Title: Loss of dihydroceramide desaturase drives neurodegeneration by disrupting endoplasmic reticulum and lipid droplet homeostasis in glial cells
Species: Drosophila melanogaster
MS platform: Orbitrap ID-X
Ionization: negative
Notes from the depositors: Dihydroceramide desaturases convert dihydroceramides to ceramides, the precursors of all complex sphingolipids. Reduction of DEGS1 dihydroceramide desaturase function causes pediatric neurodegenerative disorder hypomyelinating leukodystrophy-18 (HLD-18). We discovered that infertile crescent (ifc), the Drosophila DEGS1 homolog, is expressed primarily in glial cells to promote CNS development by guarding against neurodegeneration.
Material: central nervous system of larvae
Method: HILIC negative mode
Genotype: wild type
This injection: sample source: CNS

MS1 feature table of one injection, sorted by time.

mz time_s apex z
95.980 13 1.5e4 -
112.004 13 4.7e3 -
214.937 13 4.3e3 -
154.947 13 4.0e3 -
234.923 13 3.8e3 -
130.051 13 3.6e3 -
148.051 13 3.6e3 -
94.990 13 3.4e3 -
111.056 13 3.2e3 -
147.030 13 2.7e3 -
148.040 13 2.6e3 -
127.040 13 2.1e3 -
185.081 13 2.1e3 -
146.036 13 1.9e3 -
93.001 15 2.1e4 -
117.928 15 9.6e3 -
195.906 15 4.6e3 -
109.040 15 4.5e3 -
194.903 15 4.5e3 -
102.056 15 4.5e3 -
110.025 15 4.3e3 -
141.030 15 4.1e3 -
75.009 15 3.9e3 -
93.000 15 3.9e3 -
166.051 15 3.7e3 -
154.025 15 3.6e3 -
118.041 15 3.6e3 -
164.071 15 3.5e3 -
139.051 15 3.3e3 -
101.024 15 2.9e3 -
91.040 15 2.6e3 -
123.056 15 2.5e3 -
122.036 15 2.2e3 -
94.030 15 1.9e3 -
118.030 15 1.9e3 -
272.883 17 4.9e3 -
159.031 17 4.7e3 -
114.934 17 4.3e3 -
144.056 17 4.1e3 -
129.055 17 3.7e3 -
283.257 17 3.6e3 -
156.041 17 2.9e3 -
132.056 17 2.9e3 -
85.004 17 2.5e3 -
135.056 17 1.9e3 -
150.056 17 1.9e3 -
87.003 17 1.9e3 -
117.055 17 1.8e3 -
109.942 19 5.5e3 -
136.051 19 4.6e3 -
124.040 19 3.4e3 -
105.046 19 3.3e3 -
94.978 19 2.5e3 -
147.056 19 2.1e3 -
172.957 20 6.3e3 -
170.997 20 5.3e3 -
110.025 20 4.8e3 -
129.019 20 3.5e3 -
108.020 20 3.3e3 -
146.045 20 2.1e3 -
169.098 22 6.6e3 -
148.040 22 4.1e3 -
94.013 22 4.0e3 -
112.040 22 3.0e3 -
136.040 22 2.6e3 -
134.036 22 2.0e3 -
120.020 22 2.0e3 -
90.010 24 1.5e4 -
96.977 24 1.1e4 -
91.029 24 8.6e3 -
135.943 24 8.2e3 -
125.035 24 5.7e3 -
132.020 24 5.0e3 -
102.020 24 4.3e3 -
171.139 24 4.3e3 -
137.035 24 4.1e3 -
139.051 24 4.1e3 -
156.041 24 3.9e3 -
130.051 24 3.5e3 -
194.903 24 3.4e3 -
162.982 24 3.4e3 -
127.051 24 3.1e3 -
145.050 24 3.0e3 -
253.087 24 2.5e3 -
111.937 24 2.4e3 -
86.025 24 2.2e3 -
339.927 24 1.8e3 -
258.921 26 6.6e3 -
136.943 26 6.1e3 -
115.076 26 3.7e3 -
132.056 26 3.7e3 -
123.056 26 3.4e3 -
122.036 26 3.3e3 -
144.020 26 3.0e3 -
113.034 26 2.9e3 -
185.082 26 2.7e3 -
154.087 26 2.7e3 -
117.055 26 2.7e3 -
119.035 26 2.3e3 -
215.092 26 2.1e3 -
160.051 26 2.1e3 -
190.073 26 2.0e3 -
84.020 26 2.0e3 -
117.046 26 2.0e3 -
93.008 28 2.2e4 -
98.025 28 1.9e4 -
134.047 28 1.3e4 -
154.947 28 7.7e3 -
198.954 28 6.9e3 -
120.057 28 5.1e3 -
159.031 28 5.1e3 -
102.056 28 4.7e3 -
155.046 28 4.6e3 -
141.030 28 4.6e3 -
195.906 28 4.3e3 -
269.212 28 3.8e3 -
115.040 28 3.6e3 -
81.046 28 3.3e3 -
162.031 28 3.2e3 -
91.040 28 2.9e3 -
147.030 28 2.8e3 -
275.936 28 2.2e3 -
118.030 28 1.8e3 -
276.932 30 7.1e3 -
235.954 30 6.8e3 -
143.108 30 5.2e3 -
142.041 30 3.3e3 -
130.929 30 2.9e3 -
129.092 30 2.6e3 -
158.047 30 2.2e3 -
440.874 30 1.9e3 -
134.045 30 1.9e3 -
123.020 30 1.9e3 -
116.934 32 1.4e4 -
129.055 32 4.4e3 -
90.009 32 3.1e3 -
96.985 32 3.0e3 -
201.113 32 1.9e3 -
76.970 34 1.9e4 -
95.979 34 3.1e3 -
160.015 34 2.0e3 -
103.040 35 1.9e4 -
114.020 35 9.3e3 -
109.942 35 6.6e3 -
112.004 35 5.9e3 -
336.899 35 5.7e3 1
168.050 35 4.4e3 -
110.940 35 3.7e3 -
147.030 35 3.3e3 -
139.938 35 2.6e3 -
117.046 35 2.6e3 -
156.057 35 2.4e3 -
110.036 35 2.4e3 -
136.040 35 2.3e3 -
134.036 35 2.2e3 -
132.030 35 2.1e3 -
131.090 35 1.9e3 -
87.045 37 8.7e3 -
99.019 37 8.0e3 -
87.008 37 2.1e3 -
80.964 37 2.0e3 -
273.076 37 2.0e3 -
136.943 39 6.4e3 -
111.937 39 2.4e3 -
131.035 39 2.3e3 -
104.025 39 1.8e3 -
94.013 41 3.6e3 -
158.036 41 2.7e3 -
99.045 43 2.9e3 -
121.039 43 2.8e3 -
158.082 43 2.2e3 -
135.056 43 2.1e3 -
129.039 43 1.8e3 -
93.009 45 2.4e4 -
119.025 45 1.8e4 -
107.025 45 1.3e4 -
91.029 45 9.7e3 -
137.036 45 4.7e3 -
95.980 46 2.1e4 -
80.965 46 1.2e4 -
136.943 50 2.4e4 -
126.904 50 2.4e4 -
111.020 50 2.3e4 -
130.087 50 2.2e4 -
202.079 50 2.8e3 -
99.019 52 2.3e4 -
96.970 52 2.2e4 -
109.041 52 2.2e4 -
145.050 52 2.1e4 -
116.025 52 2.1e4 -
106.041 52 2.0e4 -
92.022 52 2.0e4 -
114.935 52 1.9e4 -
109.942 52 1.8e4 -
155.071 53 2.0e4 -
83.024 53 1.9e4 -
92.025 53 1.9e4 -
96.977 53 1.9e4 -
129.091 53 1.9e4 -
237.113 53 1.9e4 -
